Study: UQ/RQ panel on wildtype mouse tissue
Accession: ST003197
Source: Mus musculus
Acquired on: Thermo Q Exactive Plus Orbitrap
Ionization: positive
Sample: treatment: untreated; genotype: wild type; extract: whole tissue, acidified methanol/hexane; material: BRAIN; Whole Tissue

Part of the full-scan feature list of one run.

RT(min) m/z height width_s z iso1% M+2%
0.74 812.540 1.1e5 3 - - -
0.74 757.601 1.1e5 3 - - -
0.74 868.467 1.0e5 3 1 54 -
0.74 814.515 9.7e5 4 - - -
0.74 820.521 1.6e5 4 1 50 -
0.74 925.517 1.5e5 3 1 58 25
0.74 802.568 1.0e5 7 - - -
0.74 846.550 8.2e4 2 1 54 -
0.75 807.505 3.7e5 4 - - -
0.75 826.572 1.0e6 3 1 49 17
0.75 830.504 6.0e5 4 1 51 -
0.75 844.466 1.2e5 2 1 57 -
0.75 872.570 1.1e5 3 1 52 -
0.75 822.537 1.0e5 3 - - -
0.75 848.557 2.4e5 3 1 46 -
0.75 874.489 1.5e5 4 1 64 -
0.75 799.543 1.2e6 4 1 54 19
0.75 806.502 7.7e5 4 - - -
0.75 772.523 7.2e5 3 1 44 -
0.75 815.521 5.0e5 5 1 45 -
0.75 824.557 3.3e5 3 1 48 -
0.75 852.464 1.7e5 3 - - -
0.75 850.567 1.0e5 4 - - -
0.76 832.499 1.3e5 2 - - -
0.76 853.468 8.2e4 3 - - -
0.76 775.534 9.5e4 5 - - -
0.78 748.515 1.2e5 2 - - -
0.78 748.535 1.3e5 5 - - -
0.79 774.552 1.4e5 4 - - -
0.80 813.680 2.2e5 9 - - -
0.84 834.616 2.8e5 16 - - -
0.86 813.679 2.3e5 69 - - -
0.87 748.517 1.2e5 2 - - -
0.88 768.843 9.0e4 13 1 58 -
0.89 789.472 1.3e5 1 - - -
0.89 768.549 1.4e7 4 1 48 13
0.89 751.513 2.5e6 2 - - -
0.89 752.543 1.8e6 1 - - -
0.89 773.492 6.8e5 2 1 48 14
0.89 812.542 1.1e5 4 - - -
